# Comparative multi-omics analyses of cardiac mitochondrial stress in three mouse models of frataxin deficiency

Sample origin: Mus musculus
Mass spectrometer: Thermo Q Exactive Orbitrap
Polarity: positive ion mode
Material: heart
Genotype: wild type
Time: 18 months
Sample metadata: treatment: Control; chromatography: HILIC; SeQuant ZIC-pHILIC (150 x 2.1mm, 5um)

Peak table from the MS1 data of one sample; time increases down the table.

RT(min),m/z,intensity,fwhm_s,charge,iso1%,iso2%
11.39,386.068,5.4e4,11,-,-,-
11.39,471.181,5.1e4,10,-,-,-
11.39,115.063,4.8e4,6,-,-,-
11.41,233.149,1.9e5,11,-,-,-
11.41,189.087,1.4e5,13,-,-,-
11.41,473.161,1.1e5,7,-,-,-
11.41,541.161,9.3e4,10,-,-,-
11.41,289.162,6.8e4,15,-,-,-
11.41,699.116,6.1e4,12,-,-,-
11.41,327.008,4.6e4,12,-,-,-
11.43,148.107,1.4e5,6,-,-,-
11.43,254.069,1.2e5,10,-,-,-
11.43,234.145,1.2e5,8,-,-,-
11.43,148.086,1.1e5,6,-,-,-
11.43,148.011,1.0e5,11,-,-,-
11.43,374.036,7.9e4,11,-,-,-
11.43,112.039,7.9e4,8,-,-,-
11.43,275.171,7.8e4,13,-,-,-
11.43,249.108,6.7e4,7,-,-,-
11.43,191.110,4.4e4,13,-,-,-
11.45,352.054,3.7e5,14,-,-,-
11.45,306.093,1.2e5,11,-,-,-
11.45,345.083,1.2e5,16,-,-,-
11.45,322.070,1.1e5,33,-,-,-
11.45,282.118,1.1e5,8,-,-,-
11.45,539.087,7.3e4,8,-,-,-
11.45,82.048,6.9e4,22,-,-,-
11.45,477.113,6.8e4,12,-,-,-
11.45,206.113,6.4e4,5,-,-,-
11.45,448.029,3.4e4,5,-,-,-
11.45,89.107,3.2e4,13,-,-,-
11.47,125.071,3.9e5,430,-,-,-
11.47,172.060,2.4e5,12,-,-,-
11.47,335.063,2.3e5,12,-,-,-
11.47,261.155,1.8e5,12,-,-,-
11.47,392.033,1.5e5,11,-,-,-
11.47,172.116,1.2e5,330,-,-,-
11.47,227.060,8.2e4,19,-,-,-
11.47,139.050,7.6e4,57,-,-,-
11.47,80.049,7.6e4,16,-,-,-
11.47,142.123,7.1e4,6,-,-,-
11.47,153.066,6.6e4,30,-,-,-
11.47,447.026,2.9e4,17,-,-,-
11.49,74.096,2.5e5,32,-,-,-
11.49,226.037,2.1e5,11,-,-,-
11.49,148.498,1.1e5,8,-,-,-
11.49,186.034,1.0e5,78,-,-,-
11.49,345.140,9.5e4,16,-,-,-
11.49,75.031,8.0e4,10,-,-,-
11.49,103.062,7.6e4,6,-,-,-
11.49,72.081,7.2e4,16,-,-,-
11.49,141.102,3.3e4,16,-,-,-
11.49,252.082,2.6e4,10,-,-,-
11.49,344.052,2.4e4,17,-,-,-
11.51,359.147,3.8e5,16,-,-,-
11.51,317.082,3.8e5,11,1,21,11
11.51,347.228,3.4e5,11,-,-,-
11.51,131.047,1.7e5,10,-,-,-
11.51,230.140,1.4e5,91,-,-,-
11.51,339.076,1.3e5,12,-,-,-
11.51,339.065,1.2e5,11,-,-,-
11.51,85.028,1.2e5,11,-,-,-
11.51,317.095,1.1e5,10,-,-,-
11.51,131.162,8.9e4,412,-,-,-
11.51,488.106,8.6e4,8,-,-,-
11.51,436.141,8.2e4,5,-,-,-
11.51,168.069,8.1e4,16,-,-,-
11.51,180.086,8.0e4,12,-,-,-
11.51,594.398,7.5e4,11,-,-,-
11.51,228.232,7.2e4,17,-,-,-
11.51,164.143,5.7e4,24,-,-,-
11.51,248.091,3.4e4,24,-,-,-
11.51,318.177,3.3e4,13,-,-,-
11.53,666.131,1.5e5,13,-,-,-
11.53,361.058,1.4e5,11,-,-,-
11.53,213.094,1.2e5,17,-,-,-
11.53,152.038,1.1e5,8,-,-,-
11.53,345.095,1.1e5,8,-,-,-
11.53,215.094,9.1e4,16,-,-,-
11.53,370.003,8.9e4,10,-,-,-
11.53,136.021,7.6e4,14,-,-,-
11.53,310.056,7.3e4,7,-,-,-
11.53,242.006,6.8e4,5,-,-,-
11.53,130.061,6.6e4,11,-,-,-
11.53,136.112,6.2e4,11,-,-,-
11.53,319.071,5.2e4,8,-,-,-
11.53,233.051,3.6e4,7,-,-,-
11.55,293.084,3.0e5,11,1,8,-
11.55,198.043,2.3e5,11,-,-,-
11.55,148.047,2.0e5,11,-,-,-
11.55,652.229,1.5e5,11,-,-,-
11.55,220.025,1.3e5,8,-,-,-
11.55,466.124,1.1e5,11,-,-,-
11.55,309.165,7.6e4,10,-,-,-
11.55,169.079,7.5e4,329,-,-,-
11.55,435.127,6.8e4,7,-,-,-
11.55,117.102,5.9e4,10,-,-,-
11.55,464.135,5.6e4,11,-,-,-
11.55,98.060,4.9e4,17,-,-,-
11.55,688.113,3.0e4,10,-,-,-
11.57,250.051,2.4e5,33,-,-,-
11.57,148.079,1.9e5,40,-,-,-
11.57,208.064,1.3e5,7,-,-,-
11.57,288.074,1.2e5,13,-,-,-
11.57,296.050,1.0e5,10,-,-,-
11.57,274.103,7.4e4,14,-,-,-
11.57,120.055,6.6e4,49,-,-,-
11.57,187.108,6.1e4,60,-,-,-
11.57,348.232,5.6e4,12,-,-,-
11.57,122.096,5.2e4,56,-,-,-
11.57,637.231,5.0e4,12,-,-,-
11.57,360.151,5.0e4,13,-,-,-
11.57,340.027,4.3e4,5,-,-,-
11.57,758.220,4.1e4,42,-,-,-
11.59,206.048,1.5e5,12,-,-,-
11.59,812.085,5.2e4,11,-,-,-
11.59,172.169,4.0e4,25,-,-,-
11.59,306.129,3.9e4,14,-,-,-
11.59,667.133,3.3e4,7,-,-,-
11.59,386.192,3.0e4,8,-,-,-
11.59,126.128,2.9e4,9,-,-,-
11.61,274.068,2.6e5,11,-,-,-
11.61,288.119,6.5e4,17,-,-,-
11.61,186.185,4.2e4,43,-,-,-
11.61,159.100,4.1e4,386,-,-,-
11.61,178.122,3.2e4,387,-,-,-
11.63,442.185,2.2e5,10,1,20,-
11.63,144.066,2.0e5,11,-,-,-
11.63,319.119,1.1e5,17,-,-,-
11.63,167.093,1.1e5,45,-,-,-
11.63,117.066,7.7e4,33,-,-,-
11.63,303.067,4.7e4,6,-,-,-
11.63,154.086,2.7e4,42,-,-,-
11.63,610.183,2.6e4,12,-,-,-
11.65,511.096,2.5e5,14,-,-,-
11.65,790.104,2.3e5,16,1,24,-
11.65,559.095,5.2e4,14,-,-,-
11.65,85.345,3.6e4,12,-,-,-
11.65,70.065,2.5e4,16,-,-,-
11.65,113.107,2.4e4,9,-,-,-
11.67,134.038,5.7e4,9,-,-,-
11.67,201.087,3.3e4,9,-,-,-
11.67,157.074,2.8e4,19,-,-,-
11.67,120.102,2.4e4,43,-,-,-
11.67,684.202,2.3e4,59,-,-,-
11.67,561.157,2.3e4,27,-,-,-
11.67,448.029,2.3e4,15,-,-,-
11.69,204.134,1.4e5,14,-,-,-
11.69,212.087,1.2e5,14,-,-,-
11.69,254.069,8.3e4,9,-,-,-
11.69,333.028,5.4e4,10,-,-,-
11.69,281.098,5.3e4,15,-,-,-
11.69,153.077,3.4e4,46,-,-,-
11.69,207.124,3.0e4,109,-,-,-
11.69,427.049,2.6e4,6,-,-,-
11.69,431.072,2.5e4,6,-,-,-
11.69,228.123,2.4e4,21,-,-,-
11.69,184.090,2.3e4,18,-,-,-
11.69,339.096,2.2e4,9,-,-,-
11.71,74.024,2.7e5,9,-,-,-
11.71,175.071,1.4e5,9,-,-,-
11.71,271.103,1.3e5,26,-,-,-
11.71,285.119,1.3e5,15,-,-,-
11.71,345.070,1.2e5,51,-,-,-
11.71,289.051,9.3e4,9,-,-,-
11.71,212.105,8.0e4,9,-,-,-
11.71,135.042,5.5e4,9,-,-,-
11.71,291.069,4.8e4,6,-,-,-
11.71,291.040,4.6e4,9,-,-,-
11.71,273.119,4.4e4,10,-,-,-
11.71,333.086,3.5e4,21,-,-,-
11.71,289.064,3.4e4,6,-,-,-
11.71,308.067,3.4e4,18,-,-,-
11.71,115.063,3.1e4,46,-,-,-
11.71,424.077,2.9e4,6,-,-,-
11.71,233.160,2.5e4,13,-,-,-
11.71,119.060,2.5e4,43,-,-,-
11.71,196.080,2.4e4,14,-,-,-
11.71,259.050,2.2e4,7,-,-,-
11.74,157.061,3.2e5,9,-,-,-
11.74,156.027,1.1e5,9,-,-,-
11.74,560.161,1.1e5,33,-,-,-
11.74,638.213,8.4e4,10,1,31,-
11.74,315.079,8.0e4,10,-,-,-
11.74,267.082,6.8e4,7,-,-,-
11.74,308.109,6.1e4,14,-,-,-
11.74,311.033,5.0e4,9,-,-,-
11.74,401.043,4.5e4,7,-,-,-
11.74,328.125,4.5e4,10,-,-,-
11.74,115.050,4.1e4,17,-,-,-
11.74,345.132,2.9e4,7,-,-,-
11.74,212.022,2.8e4,6,-,-,-
11.74,372.176,2.7e4,6,-,-,-
11.74,219.035,2.4e4,9,-,-,-
11.74,234.941,2.3e4,9,-,-,-
11.76,527.158,2.6e5,13,1,19,-
11.76,262.139,1.9e5,10,-,-,-
11.76,306.093,1.6e5,10,-,-,-
11.76,522.202,1.4e5,25,-,-,-
11.76,156.964,1.3e5,11,-,-,-
11.76,318.202,1.2e5,11,-,-,-
11.76,177.102,7.2e4,41,-,-,-
11.76,311.983,6.8e4,11,-,-,-
11.76,268.956,5.2e4,6,-,-,-
11.76,197.990,4.1e4,13,-,-,-
11.76,290.001,4.1e4,9,-,-,-
11.76,190.071,3.9e4,18,-,-,-
11.76,306.940,3.7e4,5,-,-,-
11.76,328.923,3.7e4,6,-,-,-
11.76,218.113,3.6e4,28,-,-,-
11.76,191.110,3.3e4,42,-,-,-
11.76,290.938,2.9e4,8,-,-,-
11.76,601.116,2.9e4,9,-,-,-
11.76,344.051,2.5e4,8,-,-,-
11.76,504.025,2.5e4,6,-,-,-
11.76,155.118,2.4e4,25,-,-,-
11.76,202.107,2.4e4,44,-,-,-
11.78,219.097,1.0e5,14,-,-,-
11.78,408.089,7.7e4,8,-,-,-
11.78,637.135,7.1e4,27,-,-,-
11.78,255.058,6.1e4,9,-,-,-
11.78,284.121,4.3e4,9,-,-,-
11.78,218.124,4.1e4,10,-,-,-
11.78,124.076,3.8e4,166,-,-,-
11.78,133.061,2.7e4,24,-,-,-
11.78,147.113,2.7e4,18,-,-,-
11.78,162.022,2.4e4,14,-,-,-
11.78,277.122,2.4e4,5,-,-,-
11.78,108.056,2.4e4,23,-,-,-
11.80,275.135,1.5e5,10,-,-,-
11.80,247.129,1.3e5,11,-,-,-
11.80,297.034,1.1e5,11,-,-,-
11.80,249.108,7.7e4,9,-,-,-
11.80,89.071,4.6e4,388,-,-,-
11.80,233.077,3.4e4,9,-,-,-
11.82,151.086,1.7e5,23,-,-,-
11.82,523.206,4.0e4,23,-,-,-
11.82,173.092,3.2e4,32,-,-,-
11.82,113.000,3.1e4,13,-,-,-
11.82,96.064,2.3e4,59,-,-,-
11.82,199.990,2.3e4,8,-,-,-
11.84,105.042,1.8e5,57,-,-,-
11.84,144.102,1.7e5,9,-,-,-
11.84,103.086,1.6e5,83,-,-,-
11.84,190.118,1.5e5,11,-,-,-
11.84,205.082,1.2e5,13,-,-,-
11.84,199.044,6.3e4,10,-,-,-
11.84,132.071,4.4e4,20,-,-,-
11.84,232.036,3.8e4,25,-,-,-
11.84,332.156,3.5e4,9,-,-,-
11.84,88.050,3.1e4,22,-,-,-
11.84,169.058,2.2e4,5,-,-,-
11.86,275.052,4.0e5,10,1,8,-
11.86,256.092,2.5e5,10,1,12,-
11.86,260.197,1.6e5,14,-,-,-
11.86,160.075,1.3e5,50,-,-,-
11.86,177.087,8.9e4,17,-,-,-
11.86,261.121,8.4e4,12,-,-,-
11.86,542.067,6.2e4,25,-,-,-
11.86,271.045,5.8e4,12,-,-,-
11.86,204.086,5.2e4,13,-,-,-
11.86,212.053,5.1e4,10,-,-,-
11.86,405.199,5.1e4,13,1,42,-
11.86,203.052,4.8e4,6,-,-,-
11.86,126.102,4.1e4,50,-,-,-
11.86,216.066,2.9e4,15,-,-,-
11.86,244.079,2.5e4,5,-,-,-
11.86,269.025,2.2e4,5,-,-,-
11.88,276.155,1.4e5,10,-,-,-
11.88,319.016,5.0e4,9,-,-,-
11.88,393.297,3.8e4,15,-,-,-
11.88,284.098,3.6e4,38,-,-,-
11.88,319.161,3.6e4,9,-,-,-
11.88,289.161,3.5e4,8,-,-,-
11.88,263.061,3.0e4,6,-,-,-
11.90,205.118,8.3e4,9,-,-,-
11.90,128.953,5.7e4,9,-,-,-
11.90,92.070,3.6e4,39,-,-,-
11.93,290.145,1.7e5,9,-,-,-
11.93,304.161,7.6e4,9,-,-,-
11.93,170.081,2.6e4,12,-,-,-
11.93,193.002,2.3e4,14,-,-,-
11.95,216.985,2.1e5,10,-,-,-
11.95,185.990,4.4e4,9,-,-,-
11.95,284.085,4.2e4,14,-,-,-
11.95,470.143,4.0e4,15,-,-,-
11.95,238.966,3.2e4,5,-,-,-
11.95,262.092,2.8e4,14,-,-,-
11.95,87.055,2.8e4,46,-,-,-
11.95,443.059,2.5e4,6,-,-,-
11.95,345.249,2.3e4,9,-,-,-
11.95,232.959,2.2e4,6,-,-,-
11.97,335.134,9.8e4,11,1,18,-
11.97,280.102,8.1e4,14,-,-,-
11.97,268.103,7.3e4,27,-,-,-
11.97,326.101,5.8e4,11,-,-,-
11.97,562.095,3.9e4,9,-,-,-
11.97,410.980,2.6e4,14,-,-,-
11.99,292.102,1.7e5,10,-,-,-
11.99,164.008,1.6e5,14,-,-,-
11.99,252.072,1.1e5,11,-,-,-
11.99,205.035,8.7e4,14,-,-,-
11.99,358.003,5.7e4,8,-,-,-
11.99,302.063,5.4e4,14,-,-,-
11.99,277.139,5.3e4,10,-,-,-
11.99,374.006,3.3e4,11,-,-,-
11.99,173.012,2.7e4,10,-,-,-
11.99,220.003,2.7e4,16,-,-,-
11.99,412.943,2.6e4,11,-,-,-
11.99,492.029,2.3e4,10,-,-,-
12.01,262.103,3.3e5,10,1,11,-
12.01,190.097,5.4e4,38,-,-,-
12.01,173.028,5.0e4,8,-,-,-
12.01,165.066,4.2e4,33,-,-,-
12.01,305.027,3.9e4,9,-,-,-
12.01,136.057,2.9e4,21,-,-,-
12.01,702.030,2.2e4,6,-,-,-
12.03,190.107,3.7e5,91,-,-,-
12.03,276.119,2.9e5,13,1,12,-
12.03,283.045,2.4e5,10,-,-,-
12.03,336.021,2.3e5,11,-,-,-
12.03,260.053,1.9e5,9,-,-,-
12.03,527.076,6.4e4,18,-,-,-
12.03,455.059,6.1e4,9,-,-,-
12.03,272.980,4.5e4,16,-,-,-
12.03,477.041,4.4e4,10,-,-,-
12.03,282.034,3.7e4,11,-,-,-
12.03,176.066,3.7e4,11,-,-,-
12.03,421.076,3.6e4,13,-,-,-
12.03,426.983,2.8e4,11,-,-,-
12.03,176.961,2.7e4,11,-,-,-
12.03,332.185,2.4e4,24,-,-,-
12.05,470.047,2.2e5,14,1,15,-
12.05,508.036,1.4e5,10,-,-,-
12.05,486.053,9.3e4,10,-,-,-
12.05,353.114,8.6e4,14,-,-,-
12.05,517.048,6.2e4,7,-,-,-
12.05,276.084,5.9e4,9,-,-,-
12.05,509.998,5.8e4,7,-,-,-
12.05,116.011,5.4e4,10,-,-,-
12.05,235.092,5.4e4,14,-,-,-
12.05,320.073,5.3e4,10,-,-,-
12.05,530.017,5.3e4,11,-,-,-
12.05,247.047,4.6e4,31,-,-,-
12.05,380.112,4.0e4,7,-,-,-
12.05,156.065,4.0e4,14,-,-,-
12.05,284.053,3.7e4,13,-,-,-
12.05,231.026,3.7e4,9,-,-,-
12.05,322.025,3.6e4,10,-,-,-
12.05,306.058,3.2e4,10,-,-,-
12.05,681.134,2.8e4,5,-,-,-
12.07,367.016,3.4e5,10,1,8,-
12.07,144.982,3.3e5,60,-,-,-
12.07,214.047,2.3e5,8,-,-,-
12.07,191.066,1.4e5,14,-,-,-
12.07,388.998,1.4e5,14,-,-,-
12.07,561.012,9.5e4,10,-,-,-
12.07,539.031,7.0e4,9,-,-,-
12.07,253.008,6.3e4,10,-,-,-
12.07,390.962,6.0e4,7,-,-,-
12.07,257.000,6.0e4,15,-,-,-
12.07,353.020,5.3e4,11,-,-,-
12.07,223.075,5.3e4,10,-,-,-
12.07,368.980,4.9e4,6,-,-,-
12.07,210.977,4.0e4,10,-,-,-
12.07,375.002,3.9e4,10,-,-,-
12.07,475.160,3.5e4,13,-,-,-
12.07,480.104,2.6e4,9,-,-,-
12.07,368.992,2.4e4,7,-,-,-
12.09,146.980,1.5e5,40,-,-,-
12.09,250.998,1.2e5,11,-,-,-
12.09,701.097,9.0e4,10,-,-,-
12.09,406.090,7.5e4,14,-,-,-
12.09,257.149,5.2e4,29,-,-,-
12.09,771.166,5.0e4,10,-,-,-
12.09,405.001,4.3e4,10,-,-,-
12.09,174.076,4.1e4,13,-,-,-
12.09,267.097,4.0e4,9,-,-,-
12.09,732.092,3.9e4,8,-,-,-
12.09,298.035,3.9e4,13,-,-,-
12.09,425.022,3.4e4,5,-,-,-
12.09,259.190,3.1e4,37,-,-,-
12.09,187.127,2.5e4,44,-,-,-
12.09,346.009,2.3e4,9,-,-,-
12.12,269.074,1.4e5,9,-,-,-
12.12,450.127,8.4e4,14,-,-,-
12.12,508.170,6.8e4,16,-,-,-
12.12,255.064,6.4e4,13,-,-,-
12.12,754.073,5.4e4,6,-,-,-
12.12,187.071,4.3e4,9,-,-,-
12.12,267.024,3.7e4,13,-,-,-
12.14,184.027,1.4e5,13,-,-,-
12.14,582.060,1.3e5,10,1,20,-
12.14,384.056,3.2e4,10,-,-,-
12.14,191.010,2.9e4,8,-,-,-
12.16,176.055,9.6e4,10,-,-,-
12.16,261.119,7.7e4,11,-,-,-
12.16,406.038,4.9e4,8,-,-,-
12.16,198.037,4.7e4,6,-,-,-
12.16,209.021,3.5e4,10,-,-,-
